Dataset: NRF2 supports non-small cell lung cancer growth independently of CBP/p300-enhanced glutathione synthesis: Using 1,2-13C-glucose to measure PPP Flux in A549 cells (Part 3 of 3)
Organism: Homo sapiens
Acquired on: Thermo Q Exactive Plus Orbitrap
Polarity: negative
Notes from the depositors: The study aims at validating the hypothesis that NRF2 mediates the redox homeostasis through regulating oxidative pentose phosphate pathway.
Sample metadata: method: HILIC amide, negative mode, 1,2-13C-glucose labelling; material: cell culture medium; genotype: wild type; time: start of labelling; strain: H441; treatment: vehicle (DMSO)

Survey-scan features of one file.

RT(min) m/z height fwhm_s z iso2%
2.43 123.055 2.9e5 43 - -
2.43 143.063 9.2e4 4 - -
2.44 222.090 1.2e5 3 - -
2.44 248.998 8.3e4 5 - -
2.45 116.933 2.3e5 1 - -
2.45 249.100 3.6e5 4 - -
2.46 130.991 8.8e5 10 - -
2.46 125.899 1.3e5 3 - -
2.47 61.019 1.5e5 3 - -
2.47 136.025 1.0e5 18 - -
2.48 248.846 3.5e5 6 - -
2.49 98.023 6.0e5 7 - -
2.49 140.985 3.2e5 9 - -
2.50 153.029 1.2e5 6 - -
2.50 125.899 1.2e5 2 - -
2.51 134.046 3.2e5 16 - -
2.51 173.045 1.4e5 5 - -
2.52 134.893 1.2e6 3 - -
2.52 248.952 1.1e5 10 - -
2.52 239.201 1.0e5 4 - -
2.54 187.060 2.3e5 4 - -
2.54 116.971 1.4e5 7 - -
2.55 141.091 8.3e4 12 - -
2.56 249.100 3.3e5 5 - -
2.56 298.060 1.0e5 11 - -
2.56 134.893 1.0e6 3 - -
2.56 125.899 1.2e5 8 - -
2.57 135.970 8.2e5 3 - -
2.57 116.933 2.6e5 15 - -
2.57 132.922 1.9e5 4 - -
2.58 266.078 9.2e4 6 - -
2.59 157.036 9.2e5 3 1 -
2.59 220.032 1.4e5 4 - -
2.59 110.974 9.3e4 3 - -
2.59 98.023 5.0e5 17 - -
2.59 248.845 3.1e5 6 - -
2.59 114.030 1.1e5 2 - -
2.60 286.912 3.9e5 76 - -
2.60 116.971 1.1e5 2 - -
2.60 80.964 8.2e4 2 - -
2.61 173.081 1.1e5 6 - -
2.61 60.019 2.0e5 1 - -
2.61 181.071 1.7e5 4 - -
2.61 99.924 1.5e5 16 - -
2.61 242.043 3.8e5 10 - -
2.61 357.061 2.1e5 3 - -
2.61 179.046 1.1e5 5 - -
2.62 215.023 5.4e5 5 1 35
2.62 121.049 9.3e4 3 - -
2.62 60.001 1.5e5 5 - -
2.63 130.991 7.5e5 3 - -
2.64 60.019 2.3e5 3 - -
2.64 225.185 8.1e4 9 - -
2.64 281.983 1.1e5 1 - -
2.65 135.970 7.7e5 29 - -
2.65 249.099 3.0e5 6 - -
2.65 300.181 2.9e5 3 1 -
2.66 130.991 7.3e5 2 - -
2.66 125.899 1.1e5 2 - -
2.67 136.059 5.2e5 3 - -
2.68 116.971 1.2e5 4 - -
2.68 187.060 1.4e5 4 - -
2.68 216.070 9.4e4 6 - -
2.69 62.003 1.8e5 6 - -
2.69 60.014 9.2e4 2 - -
2.70 215.067 7.0e5 8 - -
2.70 298.070 2.1e5 6 - -
2.71 214.021 1.3e5 3 - -
2.71 125.899 1.4e5 3 - -
2.72 151.025 9.4e5 3 1 -
2.72 325.089 5.3e5 6 1 -
2.72 152.001 3.1e5 2 - -
2.72 116.933 2.1e5 2 - -
2.72 288.909 2.0e5 42 - -
2.72 300.067 8.7e4 8 - -
2.73 171.077 1.3e5 9 - -
2.73 248.845 3.0e5 7 - -
2.73 103.039 2.8e5 3 - -
2.74 125.899 1.1e5 2 - -
2.75 116.933 1.9e5 1 - -
2.75 125.899 1.1e5 2 - -
2.75 189.040 1.7e5 2 - -
2.76 60.019 2.0e5 2 - -
2.76 134.893 7.7e5 4 - -
2.76 249.100 2.9e5 6 - -
2.76 172.097 1.8e5 3 - -
2.76 60.031 1.4e5 6 - -
2.77 116.971 1.3e5 6 - -
2.77 116.933 2.2e5 2 - -
2.79 116.933 2.7e5 3 - -
2.79 142.974 1.4e5 47 - -
2.79 125.899 1.3e5 2 - -
2.80 82.028 2.0e5 46 - -
2.80 99.924 1.6e5 7 - -
2.80 134.893 6.5e5 1 - -
2.80 165.021 1.5e5 10 - -
2.81 225.113 4.0e5 3 - -
2.81 144.922 2.2e5 3 - -
2.81 125.899 1.5e5 1 - -
2.81 140.985 7.9e5 5 - -
2.81 134.893 7.3e5 2 - -
2.81 105.018 1.6e5 3 - -
2.81 91.002 1.3e5 3 - -
2.81 203.990 9.9e4 4 - -
2.81 116.923 9.3e4 5 - -
2.82 100.932 7.6e5 3 - -
2.82 112.984 6.0e5 91 - -
2.82 188.971 3.0e5 3 - -
2.82 101.932 1.2e5 3 - -
2.82 251.059 1.1e5 4 - -
2.82 218.963 8.2e4 2 - -
2.82 95.975 9.2e4 4 - -
2.83 248.846 2.7e5 6 - -
2.84 116.933 2.1e5 1 - -
2.85 130.991 6.4e5 9 - -
2.85 129.029 2.1e5 12 - -
2.86 309.033 1.5e5 2 - -
2.86 86.023 1.0e5 12 - -
2.86 234.993 9.7e4 2 - -
2.86 91.049 5.2e5 2 - -
2.86 217.070 1.0e5 2 - -
2.87 134.063 1.5e5 2 - -
2.87 99.007 9.0e4 6 - -
2.87 134.864 8.6e4 4 - -
2.87 249.100 2.7e5 4 - -
2.88 116.933 2.6e5 3 - -
2.89 116.971 1.2e5 5 - -
2.89 99.924 1.5e5 4 - -
2.90 248.846 2.7e5 6 - -
2.90 125.899 1.4e5 2 - -
2.92 89.023 1.1e6 2 - -
2.92 116.971 1.0e5 3 - -
2.93 125.042 2.1e5 13 - -
2.93 125.899 1.6e5 3 - -
2.93 116.923 8.4e4 6 - -
2.93 143.034 8.3e4 4 - -
2.94 91.029 4.6e5 3 - -
2.94 185.081 8.1e4 8 - -
2.94 144.029 1.7e5 13 - -
2.94 116.933 2.6e5 3 - -
2.94 99.924 1.6e5 2 - -
2.95 215.128 9.7e4 3 - -
2.95 297.280 8.9e4 30 - -
2.96 218.103 5.4e5 3 1 -
2.96 156.000 3.8e5 49 - -
2.96 281.099 1.6e5 3 - -
2.96 99.019 9.8e4 18 - -
2.96 248.994 8.5e4 4 - -
2.96 119.024 8.1e4 2 - -
2.96 318.028 7.9e4 2 - -
2.97 99.924 1.7e5 2 - -
2.97 125.899 1.4e5 1 - -
2.98 249.100 2.5e5 7 - -
2.98 183.015 2.3e5 3 - -
2.98 130.991 5.6e5 29 - -
2.98 333.091 2.9e5 3 - -
2.99 289.101 8.0e5 2 1 -
2.99 116.923 1.0e5 5 - -
3.00 125.899 1.5e5 2 - -
3.00 116.933 2.6e5 3 - -
3.01 248.846 2.6e5 4 - -
3.01 307.112 2.0e5 3 - -
3.01 116.933 2.5e5 2 - -
3.02 112.987 8.2e4 32 - -
3.02 60.019 2.2e5 2 - -
3.02 369.097 1.2e5 28 - -
3.02 116.923 1.1e5 4 - -
3.03 125.899 1.7e5 8 - -
3.04 237.950 1.9e5 46 - -
3.04 262.989 1.4e5 9 - -
3.04 60.019 2.7e5 2 - -
3.04 171.946 1.4e5 12 - -
3.04 116.968 1.1e5 4 - -
3.04 249.100 2.4e5 4 - -
3.04 60.031 1.6e5 4 - -
3.05 224.027 8.7e4 1 - -
3.05 159.058 4.7e5 2 - -
3.06 134.046 4.3e5 4 - -
3.06 144.922 1.3e5 6 - -
3.06 270.889 9.0e4 13 - -
3.06 171.026 2.2e5 11 - -
3.07 247.013 9.7e4 10 - -
3.07 116.931 8.3e4 4 - -
3.07 116.933 2.4e5 3 - -
3.07 248.846 2.4e5 4 - -
3.07 60.019 2.1e5 1 - -
3.07 99.924 2.0e5 6 - -
3.07 125.898 1.0e5 2 - -
3.07 281.983 8.0e4 13 - -
3.08 148.969 9.0e4 6 - -
3.08 144.065 1.5e5 3 - -
3.09 116.933 2.5e5 3 - -
3.09 60.019 2.4e5 3 - -
3.09 116.923 1.1e5 6 - -
3.09 129.018 8.7e4 3 - -
3.10 360.977 8.8e4 5 - -
3.11 192.883 1.3e5 31 - -
3.11 110.035 1.6e5 69 - -
3.11 243.062 1.3e5 3 - -
3.12 135.970 6.5e5 66 - -
3.12 134.046 4.5e5 3 - -
3.12 137.034 2.7e5 4 - -
3.12 121.040 2.7e5 5 - -
3.12 102.018 9.4e4 6 - -
3.12 99.924 2.2e5 4 - -
3.12 200.022 1.0e5 14 - -
3.12 341.083 8.0e4 3 - -
3.13 88.003 2.4e5 2 - -
3.13 94.979 6.6e5 25 - -
3.13 91.029 6.0e5 18 - -
3.13 130.086 4.1e5 1 - -
3.14 151.060 1.1e5 3 - -
3.14 116.931 1.1e5 4 - -
3.15 201.112 1.6e5 2 - -
3.15 249.100 2.4e5 6 - -
3.15 125.899 1.5e5 2 - -
3.15 116.968 1.3e5 6 - -
3.15 283.078 8.4e4 4 - -
3.15 146.045 8.2e4 3 - -
3.16 161.913 2.0e5 6 - -
3.16 116.923 1.2e5 9 - -
3.16 96.968 1.4e5 6 - -
3.16 139.025 1.3e5 2 - -
3.16 164.071 1.0e6 6 1 -
3.16 171.065 5.4e5 2 1 -
3.16 216.030 1.4e5 6 - -
3.16 127.075 1.1e5 3 - -
3.16 200.986 9.9e4 2 - -
3.17 116.933 2.8e5 3 - -
3.17 327.086 1.3e5 49 - -
3.18 248.846 2.2e5 4 - -
3.18 127.025 1.5e5 3 - -
3.18 116.886 1.3e5 4 - -
3.18 212.090 2.1e5 5 - -
3.19 116.933 2.5e5 3 - -
3.19 125.899 1.7e5 3 - -
3.19 87.019 1.0e5 5 - -
3.21 200.056 1.6e5 2 - -
3.21 173.045 1.3e5 4 - -
3.21 351.860 8.0e4 17 - -
3.22 118.926 5.2e5 31 - -
3.22 425.123 2.1e5 71 - -
3.22 116.923 1.2e5 5 - -
3.22 125.899 1.9e5 3 - -
3.22 217.011 1.7e5 12 - -
3.22 155.070 8.6e4 3 - -
3.24 99.924 2.0e5 6 - -
3.24 116.887 1.0e5 5 - -
3.24 118.926 5.5e5 36 - -
3.25 249.100 2.3e5 8 - -
3.25 116.968 1.3e5 7 - -
3.25 116.923 1.3e5 3 - -
3.25 118.029 2.6e5 25 - -
3.26 116.933 2.7e5 2 - -
3.26 404.077 1.3e5 2 - -
3.26 201.534 1.2e5 3 - -
3.26 134.046 4.3e5 6 - -
3.26 95.980 1.1e5 3 - -
3.27 125.899 2.4e5 4 - -
3.27 190.883 1.4e5 54 - -
3.27 91.029 6.3e5 2 - -
3.28 127.000 1.1e6 1 - -
3.28 308.099 9.8e4 4 - -
3.28 141.070 7.9e4 7 - -
3.28 288.076 1.5e5 5 - -
3.28 116.923 1.4e5 4 - -
3.29 91.029 4.6e5 1 - -
3.29 143.034 1.4e5 8 - -
3.29 148.905 1.3e5 19 - -
3.29 278.981 9.0e4 6 - -
3.29 161.045 1.8e5 4 - -
3.30 217.029 7.3e5 6 1 -
3.30 179.055 6.1e5 6 1 -
3.30 121.040 3.5e5 6 - -
3.30 99.924 2.2e5 8 - -
3.30 243.055 1.7e5 6 - -
3.30 216.036 1.7e5 5 - -
3.30 202.028 9.1e4 3 - -
3.31 113.023 2.5e5 6 - -
3.31 292.891 1.3e5 17 - -
3.32 61.971 2.4e5 3 - -
3.32 248.846 2.2e5 4 - -
3.32 217.011 1.7e5 2 - -
3.32 116.923 1.2e5 5 - -
3.32 131.034 6.5e5 3 1 -
3.32 125.899 1.9e5 3 - -
3.32 116.886 1.2e5 3 - -
3.32 302.000 9.1e4 5 - -
3.32 325.311 8.4e4 15 - -
3.32 169.873 1.3e5 24 - -
3.33 127.075 1.2e5 7 - -
3.33 217.106 9.5e4 9 - -
3.33 171.065 4.6e5 6 - -
3.33 199.987 8.1e4 6 - -
3.34 91.029 6.8e5 11 - -
3.35 116.968 1.3e5 8 - -
3.35 200.986 9.7e4 4 - -
3.35 249.100 2.2e5 8 - -
3.36 368.871 9.2e4 9 - -
3.37 116.923 1.4e5 4 - -
3.37 60.014 1.2e5 4 - -
3.37 315.928 1.6e5 16 - -
3.37 142.050 9.7e4 3 - -
3.38 273.883 2.9e5 37 - -
3.38 141.019 1.7e5 2 - -
3.38 103.002 1.1e5 9 - -
3.38 89.940 8.9e4 12 - -
3.39 116.933 3.0e5 4 - -
3.39 187.009 1.4e5 18 - -
3.39 134.046 4.8e5 9 - -
3.39 196.902 2.5e5 37 - -
3.39 224.027 1.3e5 8 - -
3.40 174.992 2.1e5 65 - -
3.40 433.067 2.8e5 7 1 -
3.40 274.880 1.3e5 15 - -
3.40 170.990 1.2e5 2 - -
3.40 95.980 9.1e4 4 - -
3.41 121.039 5.5e5 6 - -
3.41 350.860 2.0e5 32 - -
3.41 217.011 1.8e5 1 - -
3.41 408.067 1.2e5 1 - -
3.41 196.909 1.0e5 32 - -
3.41 198.990 8.9e4 9 - -
3.41 116.888 8.2e4 1 - -
3.41 99.924 2.3e5 3 - -
3.41 141.070 1.1e5 8 - -
3.41 141.010 9.6e4 7 - -
3.42 314.930 4.0e5 32 - -
3.42 174.961 8.9e4 8 - -
3.42 121.039 6.5e5 1 - -
3.43 187.097 4.9e5 3 - -
3.43 116.933 2.6e5 2 - -
3.43 251.074 9.3e4 2 - -
3.43 311.020 5.0e5 11 - -
3.43 125.899 2.8e5 4 - -
3.44 124.983 1.4e5 8 - -
3.44 290.894 1.2e5 19 - -
3.44 237.091 9.4e4 3 - -
3.44 167.877 5.2e5 127 - -
3.44 148.043 3.1e5 5 - -
3.44 248.846 2.0e5 4 - -
3.44 137.034 2.0e5 4 - -
3.44 391.908 1.7e5 16 - -
3.44 233.924 1.6e5 9 - -
3.44 295.920 1.2e5 15 - -
3.44 116.886 1.3e5 3 - -
3.44 360.977 1.0e5 12 - -
3.44 279.000 7.9e4 27 - -
3.45 219.006 2.1e5 62 - -
3.45 140.962 1.4e5 3 - -
3.45 312.023 1.1e5 5 - -
3.46 125.899 2.6e5 4 - -
3.46 310.902 1.9e5 20 - -
3.46 234.921 9.2e4 16 - -
3.47 124.006 5.0e5 2 - -
3.47 148.969 9.5e4 6 - -
3.47 241.181 9.1e4 11 - -
3.47 116.933 3.0e5 5 - -
3.48 313.931 1.1e6 49 - -
3.48 99.924 2.1e5 8 - -
3.48 249.101 1.9e5 4 - -
3.48 60.031 1.5e5 5 - -
3.48 355.978 1.5e5 14 - -
3.48 218.998 1.5e5 25 - -
3.48 216.531 8.3e4 5 - -
3.48 218.006 1.1e6 67 - -
3.48 141.070 1.6e5 5 - -
3.48 116.968 1.2e5 5 - -
3.48 248.842 1.1e5 2 - -
3.49 61.019 2.9e5 3 - -
3.49 170.045 8.0e4 8 - -
3.50 116.887 1.0e5 1 - -
3.50 116.070 6.3e5 2 - -
3.50 169.876 4.6e5 73 - -
3.50 216.030 2.7e5 10 - -
3.50 100.932 2.3e5 21 - -
3.50 125.899 2.2e5 4 - -
3.50 171.873 1.8e5 61 - -
3.50 141.021 1.5e5 8 - -
3.50 217.107 9.5e4 5 - -
3.50 219.043 8.5e4 2 - -
3.51 141.010 1.5e5 3 - -
3.51 216.992 1.4e5 30 - -
3.52 227.165 1.1e5 13 - -
3.52 203.022 2.5e5 26 - -
3.52 271.094 1.6e5 4 - -
3.52 249.095 1.1e6 7 1 -
3.52 217.047 1.9e5 2 - -
3.52 216.901 9.8e4 4 - -
3.53 134.046 5.0e5 7 - -
3.53 181.070 4.9e5 5 - -
3.53 100.003 1.6e5 4 - -
3.53 101.023 9.0e5 3 - -
3.53 374.992 3.8e5 37 1 -
3.53 219.044 1.3e5 3 - -
3.53 257.079 8.8e4 5 - -
3.53 244.045 8.8e4 3 - -
3.53 216.994 7.9e4 9 - -
3.54 129.055 4.6e5 182 1 -
3.54 217.048 2.0e5 4 - -
